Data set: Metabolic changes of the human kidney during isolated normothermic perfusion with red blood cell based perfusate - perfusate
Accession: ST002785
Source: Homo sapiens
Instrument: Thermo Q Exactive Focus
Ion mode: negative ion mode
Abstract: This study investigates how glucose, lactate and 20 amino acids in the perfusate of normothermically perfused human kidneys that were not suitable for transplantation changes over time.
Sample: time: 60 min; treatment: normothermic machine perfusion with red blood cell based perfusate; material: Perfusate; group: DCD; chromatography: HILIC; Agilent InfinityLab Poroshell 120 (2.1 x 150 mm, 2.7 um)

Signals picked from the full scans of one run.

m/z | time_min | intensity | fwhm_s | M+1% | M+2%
222.134 | 10.07 | 4.9e4 | 14 | - | -
201.025 | 10.08 | 7.3e4 | 59 | - | -
217.003 | 10.09 | 1.5e5 | 58 | - | -
245.043 | 10.09 | 4.0e4 | 12 | - | -
116.035 | 10.10 | 7.3e4 | 80 | - | -
119.000 | 10.10 | 4.4e4 | 14 | - | -
160.061 | 10.11 | 7.7e4 | 101 | - | -
236.971 | 10.13 | 1.4e5 | 72 | - | -
240.080 | 10.13 | 8.8e4 | 20 | - | -
217.030 | 10.14 | 9.0e4 | 20 | - | -
215.033 | 10.15 | 2.6e5 | 21 | - | -
124.025 | 10.15 | 3.2e4 | 25 | - | -
326.109 | 10.17 | 3.4e4 | 20 | - | -
140.986 | 10.19 | 5.1e4 | 47 | - | -
171.066 | 10.20 | 1.7e5 | 31 | - | -
392.042 | 10.22 | 3.1e4 | 66 | - | -
122.033 | 10.25 | 3.5e4 | 5 | - | -
122.032 | 10.29 | 3.7e4 | 2 | - | -
119.070 | 10.30 | 4.4e4 | 5 | - | -
154.965 | 10.31 | 1.9e5 | 13 | - | -
370.060 | 10.31 | 8.5e4 | 47 | - | -
128.035 | 10.33 | 3.1e5 | 7 | - | -
264.088 | 10.33 | 7.4e4 | 11 | - | -
119.000 | 10.35 | 4.7e4 | 8 | - | -
157.970 | 10.36 | 3.5e4 | 22 | - | -
144.030 | 10.36 | 5.7e4 | 51 | - | -
308.060 | 10.36 | 5.2e4 | 65 | - | -
123.989 | 10.37 | 6.5e4 | 132 | - | -
201.113 | 10.38 | 4.7e4 | 26 | - | -
244.055 | 10.38 | 4.2e4 | 18 | - | -
116.921 | 10.39 | 3.7e4 | 12 | - | -
184.028 | 10.41 | 8.0e4 | 13 | - | -
364.019 | 10.41 | 3.7e4 | 11 | - | -
157.050 | 10.42 | 1.6e5 | 101 | 9 | -
158.046 | 10.42 | 1.6e5 | 43 | - | -
186.077 | 10.42 | 1.0e5 | 58 | 12 | -
375.126 | 10.42 | 9.5e4 | 13 | - | -
115.921 | 10.42 | 3.0e5 | 14 | - | -
174.012 | 10.42 | 2.0e5 | 25 | - | -
132.923 | 10.42 | 6.1e4 | 14 | - | -
91.050 | 10.43 | 1.4e5 | 12 | - | -
119.070 | 10.43 | 4.8e4 | 7 | - | -
203.028 | 10.43 | 2.6e5 | 13 | - | -
170.043 | 10.43 | 2.0e5 | 12 | 6 | -
177.077 | 10.43 | 3.2e4 | 53 | - | -
158.046 | 10.44 | 1.6e5 | 22 | - | -
130.051 | 10.44 | 7.5e4 | 16 | - | -
128.035 | 10.45 | 2.9e5 | 8 | - | -
187.965 | 10.45 | 8.6e4 | 12 | - | -
304.078 | 10.46 | 6.8e4 | 125 | - | -
298.114 | 10.46 | 6.2e4 | 16 | - | -
122.033 | 10.46 | 5.0e4 | 7 | - | -
214.039 | 10.46 | 4.5e4 | 12 | - | -
173.093 | 10.46 | 3.9e4 | 32 | - | -
278.013 | 10.46 | 3.1e4 | 17 | - | -
200.054 | 10.47 | 7.8e4 | 12 | - | -
259.091 | 10.47 | 6.1e4 | 11 | - | -
304.052 | 10.49 | 1.1e5 | 15 | - | -
151.026 | 10.50 | 2.1e5 | 127 | - | -
405.136 | 10.50 | 4.3e4 | 11 | - | -
300.130 | 10.50 | 3.7e4 | 12 | - | -
368.081 | 10.51 | 1.9e5 | 118 | - | -
308.098 | 10.51 | 6.9e4 | 19 | - | -
143.071 | 10.53 | 6.5e4 | 144 | - | -
96.986 | 10.53 | 4.2e4 | 16 | - | -
122.033 | 10.53 | 4.1e4 | 6 | - | -
292.016 | 10.55 | 6.5e4 | 15 | - | -
271.102 | 10.55 | 3.5e4 | 9 | - | -
119.000 | 10.57 | 4.5e4 | 13 | - | -
152.044 | 10.57 | 6.0e4 | 10 | - | -
182.068 | 10.59 | 3.5e4 | 52 | - | -
215.040 | 10.59 | 7.2e4 | 9 | - | -
615.174 | 10.59 | 4.0e4 | 45 | - | -
217.108 | 10.60 | 2.3e5 | 25 | - | -
143.035 | 10.60 | 7.6e4 | 25 | - | -
417.148 | 10.60 | 7.3e4 | 10 | - | -
212.066 | 10.62 | 5.7e4 | 6 | - | -
143.915 | 10.62 | 4.6e4 | 45 | - | -
153.032 | 10.63 | 3.0e4 | 19 | - | -
272.063 | 10.66 | 5.2e4 | 79 | - | -
116.046 | 10.67 | 4.3e4 | 11 | - | -
208.934 | 10.67 | 3.8e4 | 36 | - | -
555.154 | 10.67 | 7.8e4 | 47 | 29 | 21
196.902 | 10.68 | 3.8e4 | 30 | - | -
187.108 | 10.69 | 2.8e5 | 12 | 9 | -
188.101 | 10.69 | 4.6e4 | 14 | - | -
189.013 | 10.69 | 3.9e4 | 7 | - | -
166.022 | 10.69 | 2.8e5 | 40 | - | -
195.906 | 10.69 | 1.3e5 | 48 | - | -
215.092 | 10.69 | 3.7e4 | 28 | - | -
230.039 | 10.71 | 6.7e4 | 7 | - | -
192.911 | 10.71 | 4.7e4 | 46 | - | -
98.972 | 10.71 | 7.9e4 | 33 | - | -
142.979 | 10.71 | 6.5e4 | 34 | - | -
231.087 | 10.71 | 3.6e4 | 23 | - | -
248.989 | 10.71 | 3.6e4 | 36 | - | -
341.109 | 10.72 | 3.9e4 | 16 | - | -
201.077 | 10.72 | 3.6e4 | 19 | - | -
278.000 | 10.72 | 3.2e4 | 6 | - | -
331.063 | 10.73 | 5.4e4 | 7 | - | -
233.103 | 10.73 | 4.5e4 | 14 | - | -
416.144 | 10.73 | 4.3e4 | 12 | - | -
203.056 | 10.74 | 1.2e5 | 12 | - | -
144.030 | 10.74 | 4.2e4 | 5 | - | -
250.104 | 10.74 | 3.9e4 | 7 | - | -
290.037 | 10.74 | 4.6e4 | 7 | - | -
319.026 | 10.74 | 3.9e4 | 7 | - | -
167.043 | 10.74 | 3.5e4 | 10 | - | -
157.014 | 10.74 | 3.5e4 | 18 | - | -
235.953 | 10.75 | 1.7e5 | 27 | - | -
404.104 | 10.75 | 8.6e4 | 9 | - | -
263.113 | 10.75 | 5.6e4 | 13 | - | -
173.045 | 10.76 | 7.0e4 | 24 | - | -
284.919 | 10.76 | 5.3e4 | 20 | - | -
122.033 | 10.76 | 4.5e4 | 10 | - | -
280.103 | 10.76 | 3.1e4 | 8 | - | -
101.024 | 10.76 | 2.7e5 | 21 | - | -
189.077 | 10.76 | 8.1e4 | 11 | - | -
191.056 | 10.76 | 8.0e4 | 34 | - | -
159.030 | 10.76 | 6.1e4 | 14 | - | -
237.949 | 10.76 | 4.8e4 | 18 | - | -
203.092 | 10.76 | 4.5e4 | 12 | - | -
249.986 | 10.76 | 3.9e4 | 27 | - | -
217.072 | 10.76 | 3.9e4 | 15 | - | -
152.986 | 10.76 | 3.1e4 | 14 | - | -
244.961 | 10.76 | 3.1e4 | 31 | - | -
205.071 | 10.77 | 7.5e4 | 48 | - | -
190.018 | 10.77 | 5.8e4 | 10 | - | -
219.087 | 10.77 | 4.7e4 | 9 | - | -
202.945 | 10.77 | 4.5e4 | 17 | - | -
112.040 | 10.77 | 3.9e4 | 15 | - | -
281.027 | 10.77 | 3.4e4 | 5 | - | -
292.115 | 10.78 | 5.0e4 | 6 | - | -
247.039 | 10.78 | 3.9e4 | 6 | - | -
74.025 | 10.78 | 2.5e5 | 13 | - | -
218.067 | 10.78 | 1.4e5 | 6 | - | -
234.044 | 10.78 | 8.1e4 | 4 | 21 | -
187.025 | 10.78 | 6.3e4 | 26 | - | -
240.000 | 10.78 | 6.3e4 | 6 | - | -
265.068 | 10.78 | 5.1e4 | 3 | - | -
184.061 | 10.78 | 5.0e4 | 10 | - | -
161.913 | 10.78 | 4.3e4 | 5 | - | -
249.098 | 10.78 | 3.8e4 | 9 | - | -
258.062 | 10.78 | 3.5e4 | 10 | - | -
205.035 | 10.79 | 2.4e5 | 7 | 8 | -
202.072 | 10.79 | 2.2e5 | 8 | 9 | -
139.016 | 10.79 | 2.0e5 | 19 | - | -
175.024 | 10.79 | 1.5e5 | 9 | - | -
189.040 | 10.79 | 8.6e4 | 14 | - | -
202.012 | 10.79 | 6.0e4 | 4 | - | -
355.088 | 10.79 | 5.0e4 | 18 | - | -
204.051 | 10.79 | 4.3e4 | 5 | - | -
299.024 | 10.79 | 4.1e4 | 6 | - | -
462.079 | 10.79 | 3.9e4 | 6 | - | -
172.967 | 10.79 | 3.2e4 | 7 | - | -
389.038 | 10.79 | 3.2e4 | 5 | - | -
146.065 | 10.79 | 1.6e5 | 15 | - | -
160.025 | 10.79 | 5.3e4 | 5 | - | -
182.997 | 10.80 | 1.3e5 | 17 | - | -
202.036 | 10.80 | 4.7e4 | 6 | - | -
186.038 | 10.80 | 3.1e4 | 15 | - | -
461.077 | 10.81 | 2.2e5 | 6 | - | -
138.970 | 10.81 | 1.5e5 | 7 | - | -
401.129 | 10.81 | 5.7e4 | 20 | - | -
460.081 | 10.81 | 5.5e4 | 6 | - | -
125.900 | 10.81 | 3.3e4 | 10 | - | -
238.942 | 10.81 | 1.3e5 | 6 | - | -
161.009 | 10.81 | 6.8e4 | 8 | - | -
420.099 | 10.81 | 6.2e4 | 5 | - | -
233.049 | 10.81 | 3.4e4 | 10 | - | -
227.065 | 10.81 | 3.3e4 | 14 | - | -
194.915 | 10.82 | 2.1e5 | 7 | - | -
551.091 | 10.82 | 9.6e4 | 6 | - | -
207.014 | 10.82 | 6.5e4 | 6 | - | -
294.976 | 10.82 | 3.3e4 | 5 | - | -
127.051 | 10.82 | 1.1e5 | 14 | - | -
168.981 | 10.82 | 9.5e4 | 18 | - | -
531.011 | 10.82 | 8.0e4 | 9 | - | -
432.147 | 10.82 | 5.8e4 | 8 | - | -
560.151 | 10.82 | 5.0e4 | 6 | - | -
391.121 | 10.83 | 5.9e4 | 13 | - | -
173.072 | 10.83 | 5.0e4 | 221 | - | -
189.004 | 10.83 | 3.5e4 | 9 | - | -
455.121 | 10.83 | 3.5e4 | 9 | - | -
125.900 | 10.83 | 3.3e4 | 6 | - | -
385.095 | 10.84 | 1.0e5 | 10 | 15 | -
455.035 | 10.84 | 4.0e4 | 9 | - | -
561.148 | 10.84 | 1.7e5 | 7 | 24 | -
553.161 | 10.84 | 6.6e4 | 5 | - | -
543.105 | 10.84 | 3.6e4 | 8 | - | -
349.004 | 10.85 | 2.6e5 | 3 | - | -
453.101 | 10.85 | 1.4e5 | 8 | 16 | -
497.128 | 10.85 | 9.1e4 | 5 | - | -
533.009 | 10.85 | 7.6e4 | 9 | 22 | -
481.084 | 10.85 | 4.3e4 | 7 | - | -
122.032 | 10.85 | 3.2e4 | 3 | - | -
737.194 | 10.86 | 7.7e4 | 8 | - | -
103.004 | 10.87 | 3.0e5 | 16 | - | -
379.085 | 10.88 | 1.2e5 | 19 | - | -
533.067 | 10.88 | 5.7e4 | 13 | - | -
75.008 | 10.88 | 3.5e4 | 15 | - | -
471.048 | 10.88 | 2.5e5 | 11 | 18 | -
725.203 | 10.88 | 7.1e4 | 11 | - | -
158.009 | 10.88 | 4.1e4 | 15 | - | -
113.036 | 10.90 | 4.3e4 | 17 | - | -
724.202 | 10.91 | 1.9e5 | 12 | - | -
360.111 | 10.91 | 1.2e5 | 16 | - | -
406.104 | 10.91 | 3.2e4 | 12 | - | -
711.105 | 10.91 | 3.2e4 | 9 | - | -
722.202 | 10.91 | 1.7e5 | 12 | - | -
96.960 | 10.92 | 8.5e4 | 2 | - | -
125.900 | 10.92 | 3.1e4 | 6 | - | -
105.019 | 10.93 | 1.4e5 | 45 | - | -
119.069 | 10.93 | 5.3e4 | 5 | - | -
119.001 | 10.93 | 3.2e4 | 3 | - | -
473.044 | 10.93 | 3.0e4 | 10 | - | -
405.102 | 10.93 | 2.0e5 | 13 | - | -
369.982 | 10.93 | 1.5e5 | 11 | - | -
355.995 | 10.93 | 1.4e5 | 9 | - | -
357.995 | 10.93 | 5.3e4 | 9 | - | -
993.188 | 10.94 | 3.3e4 | 9 | 65 | -
220.119 | 10.94 | 6.3e4 | 10 | - | -
317.040 | 10.94 | 6.0e4 | 10 | - | -
75.009 | 10.94 | 3.9e4 | 15 | - | -
112.937 | 10.96 | 2.0e5 | 14 | - | -
646.188 | 10.96 | 3.9e4 | 21 | - | -
175.994 | 10.96 | 3.7e4 | 11 | - | -
159.077 | 10.97 | 1.8e5 | 17 | - | -
357.278 | 10.97 | 4.0e4 | 2 | - | -
122.033 | 10.97 | 3.2e4 | 8 | - | -
88.040 | 10.98 | 2.0e5 | 10 | - | -
697.007 | 10.98 | 1.0e5 | 8 | 54 | -
370.979 | 10.98 | 5.5e4 | 11 | - | -
217.854 | 10.98 | 4.0e4 | 23 | - | -
705.112 | 10.98 | 2.4e5 | 9 | - | -
132.030 | 10.98 | 1.7e5 | 16 | - | -
707.110 | 10.98 | 1.5e5 | 10 | 29 | 14
635.086 | 10.98 | 1.2e5 | 12 | - | -
696.009 | 10.98 | 1.2e5 | 8 | - | -
695.011 | 10.98 | 5.6e4 | 7 | - | -
356.927 | 10.98 | 4.1e4 | 7 | - | -
123.027 | 10.99 | 5.6e4 | 83 | - | -
187.061 | 10.99 | 4.9e4 | 27 | - | -
196.885 | 11.00 | 4.7e4 | 4 | - | -
174.994 | 11.00 | 1.3e5 | 8 | - | -
194.927 | 11.00 | 7.4e4 | 3 | - | -
96.957 | 11.00 | 4.8e4 | 4 | - | -
302.005 | 11.00 | 3.5e4 | 10 | - | -
368.984 | 11.01 | 1.4e5 | 12 | - | -
444.177 | 11.01 | 8.5e4 | 10 | - | -
344.005 | 11.01 | 7.9e4 | 9 | 19 | -
636.085 | 11.01 | 6.3e4 | 11 | - | -
505.101 | 11.01 | 4.9e4 | 6 | - | -
494.055 | 11.01 | 3.4e4 | 6 | - | -
133.014 | 11.01 | 2.7e5 | 11 | - | -
173.082 | 11.01 | 1.9e5 | 14 | - | -
174.040 | 11.01 | 1.6e5 | 13 | - | -
168.027 | 11.01 | 3.4e4 | 7 | - | -
293.018 | 11.01 | 3.2e4 | 5 | - | -
115.040 | 11.02 | 1.9e5 | 36 | - | -
155.078 | 11.02 | 1.5e5 | 8 | - | -
202.035 | 11.02 | 8.6e4 | 12 | - | -
112.098 | 11.02 | 6.5e4 | 7 | - | -
138.074 | 11.02 | 4.5e4 | 9 | - | -
356.917 | 11.02 | 3.5e4 | 4 | - | -
102.056 | 11.02 | 3.3e4 | 7 | - | -
156.087 | 11.03 | 1.5e5 | 10 | - | -
634.088 | 11.03 | 1.2e5 | 11 | - | -
351.997 | 11.03 | 2.9e5 | 11 | - | -
173.499 | 11.03 | 1.9e5 | 10 | - | -
433.132 | 11.03 | 5.8e4 | 7 | - | -
179.073 | 11.03 | 4.4e4 | 8 | - | -
140.986 | 11.03 | 4.3e4 | 13 | - | -
216.853 | 11.04 | 1.7e5 | 26 | - | -
188.056 | 11.04 | 1.3e5 | 12 | - | -
139.080 | 11.04 | 9.0e4 | 12 | - | -
159.095 | 11.04 | 6.6e4 | 6 | - | -
98.966 | 11.04 | 3.6e4 | 4 | - | -
405.027 | 11.04 | 3.6e4 | 5 | - | -
317.539 | 11.04 | 3.6e4 | 7 | - | -
316.540 | 11.05 | 5.8e4 | 10 | - | -
679.036 | 11.05 | 4.7e4 | 5 | - | -
357.288 | 11.05 | 3.5e4 | 5 | - | -
393.662 | 11.06 | 6.6e4 | 8 | 39 | -
445.968 | 11.06 | 5.2e4 | 7 | - | -
661.061 | 11.06 | 4.6e4 | 3 | - | -
662.061 | 11.06 | 3.7e4 | 4 | - | -
122.032 | 11.06 | 3.4e4 | 4 | - | -
157.021 | 11.06 | 3.0e5 | 8 | 14 | -
174.497 | 11.06 | 1.1e5 | 8 | - | -
671.162 | 11.06 | 8.0e4 | 6 | - | -
678.038 | 11.06 | 6.2e4 | 5 | - | -
119.070 | 11.06 | 4.6e4 | 8 | - | -
204.051 | 11.06 | 3.1e4 | 14 | - | -
316.052 | 11.07 | 8.2e4 | 8 | - | -
677.039 | 11.07 | 6.9e4 | 7 | - | -
391.057 | 11.07 | 6.3e4 | 13 | - | -
201.025 | 11.07 | 1.5e5 | 10 | 16 | 18
174.937 | 11.08 | 1.5e5 | 11 | - | -
119.001 | 11.08 | 5.3e4 | 5 | - | -
476.083 | 11.08 | 5.2e4 | 8 | - | -
446.966 | 11.08 | 3.2e4 | 8 | - | -
444.970 | 11.09 | 8.1e4 | 7 | - | -
338.017 | 11.09 | 4.9e4 | 5 | - | -
672.164 | 11.09 | 3.3e4 | 7 | - | -
335.034 | 11.10 | 7.3e4 | 8 | - | -
411.020 | 11.10 | 6.9e4 | 6 | - | -
118.023 | 11.10 | 3.2e4 | 14 | - | -
600.138 | 11.10 | 6.0e4 | 8 | - | -
122.033 | 11.10 | 3.9e4 | 3 | - | -
282.962 | 11.10 | 3.4e4 | 13 | - | -
643.089 | 11.11 | 7.5e4 | 9 | 51 | -
649.193 | 11.11 | 5.5e4 | 10 | - | -
384.045 | 11.11 | 2.1e5 | 9 | - | -
97.959 | 11.11 | 3.3e4 | 7 | - | -
115.004 | 11.12 | 7.3e4 | 14 | - | -
178.963 | 11.12 | 3.6e4 | 11 | - | -
98.956 | 11.12 | 1.5e5 | 10 | - | -
321.041 | 11.12 | 8.9e4 | 8 | - | -
299.565 | 11.13 | 6.0e4 | 7 | - | -
88.012 | 11.13 | 4.2e4 | 29 | - | -
147.030 | 11.14 | 1.5e5 | 15 | - | -
159.066 | 11.14 | 9.2e4 | 18 | - | -
290.951 | 11.14 | 7.1e4 | 7 | - | -
358.143 | 11.14 | 4.7e4 | 10 | - | -
122.025 | 11.14 | 4.2e4 | 48 | - | -
487.062 | 11.14 | 4.0e4 | 14 | - | -
291.211 | 11.14 | 3.1e4 | 3 | - | -
487.129 | 11.14 | 6.5e4 | 9 | - | -
288.083 | 11.14 | 4.6e4 | 13 | - | -
393.012 | 11.14 | 3.4e4 | 8 | - | -
422.045 | 11.14 | 3.1e4 | 15 | - | -
290.947 | 11.15 | 6.0e4 | 9 | - | -
161.045 | 11.15 | 2.3e5 | 16 | - | -
583.173 | 11.15 | 5.9e4 | 11 | - | -
321.542 | 11.15 | 4.4e4 | 8 | - | -
88.040 | 11.16 | 1.4e5 | 5 | - | -
465.995 | 11.16 | 7.5e4 | 12 | - | -
291.219 | 11.16 | 6.6e4 | 9 | - | -
646.256 | 11.16 | 5.4e4 | 10 | - | -
328.866 | 11.17 | 4.6e4 | 7 | - | -
508.086 | 11.17 | 3.4e4 | 6 | - | -
688.143 | 11.18 | 6.7e4 | 13 | - | -
428.001 | 11.18 | 4.4e4 | 8 | - | -
122.032 | 11.19 | 4.2e4 | 4 | - | -
165.009 | 11.20 | 1.2e5 | 11 | - | -
119.000 | 11.20 | 5.5e4 | 16 | - | -
159.114 | 11.20 | 4.9e4 | 15 | - | -
203.104 | 11.20 | 4.4e4 | 12 | - | -
411.033 | 11.20 | 4.0e4 | 10 | - | -
687.139 | 11.21 | 2.7e5 | 12 | - | -
247.093 | 11.21 | 1.5e5 | 15 | - | -
130.948 | 11.21 | 1.4e5 | 16 | - | -
343.066 | 11.21 | 1.2e5 | 11 | - | -
425.017 | 11.21 | 8.5e4 | 9 | - | -
187.072 | 11.21 | 4.2e4 | 16 | - | -
77.298 | 11.21 | 4.2e4 | 9 | - | -
117.056 | 11.21 | 4.0e4 | 48 | - | -
946.144 | 11.21 | 3.3e4 | 10 | - | -
472.573 | 11.21 | 1.0e5 | 5 | 43 | -
273.073 | 11.21 | 9.4e4 | 16 | - | -
308.054 | 11.21 | 7.8e4 | 9 | - | -
337.019 | 11.21 | 7.6e4 | 8 | - | -
311.019 | 11.21 | 7.0e4 | 3 | - | -
92.975 | 11.21 | 4.5e4 | 16 | - | -
421.042 | 11.22 | 2.3e5 | 15 | - | -
494.049 | 11.22 | 1.5e5 | 7 | 45 | -
721.066 | 11.22 | 1.4e5 | 6 | 22 | -
88.040 | 11.22 | 1.3e5 | 2 | - | -
504.994 | 11.22 | 6.0e4 | 9 | - | -
169.976 | 11.22 | 4.7e4 | 9 | - | -
340.021 | 11.22 | 4.7e4 | 7 | - | -
393.043 | 11.22 | 4.6e4 | 10 | - | -
140.986 | 11.22 | 4.5e4 | 7 | - | -
369.060 | 11.22 | 4.3e4 | 7 | - | -
212.005 | 11.22 | 3.9e4 | 8 | - | -
168.006 | 11.22 | 3.9e4 | 7 | - | -
638.095 | 11.22 | 3.5e4 | 10 | - | -
217.003 | 11.22 | 1.5e5 | 19 | - | -
164.510 | 11.22 | 1.1e5 | 11 | - | -
366.985 | 11.22 | 5.0e4 | 6 | - | -
244.001 | 11.22 | 4.5e4 | 8 | - | -
377.025 | 11.22 | 4.2e4 | 5 | - | -
308.552 | 11.22 | 3.3e4 | 10 | - | -
515.031 | 11.22 | 3.2e4 | 9 | - | -
307.554 | 11.23 | 2.8e5 | 11 | - | -
660.069 | 11.23 | 9.1e4 | 8 | - | -
618.112 | 11.25 | 5.9e4 | 11 | - | -
98.967 | 11.25 | 4.7e4 | 18 | - | -
131.035 | 11.26 | 1.7e5 | 13 | - | -
423.038 | 11.26 | 8.1e4 | 16 | - | -
291.219 | 11.26 | 4.8e4 | 5 | - | -
290.953 | 11.27 | 4.6e4 | 7 | - | -
119.069 | 11.28 | 5.3e4 | 6 | - | -
386.039 | 11.29 | 5.0e4 | 8 | - | -
96.986 | 11.29 | 3.4e4 | 3 | - | -
581.114 | 11.29 | 3.1e4 | 6 | - | -
175.036 | 11.30 | 5.2e4 | 10 | - | -
157.006 | 11.30 | 6.3e4 | 188 | - | -
364.055 | 11.30 | 3.7e4 | 25 | - | -
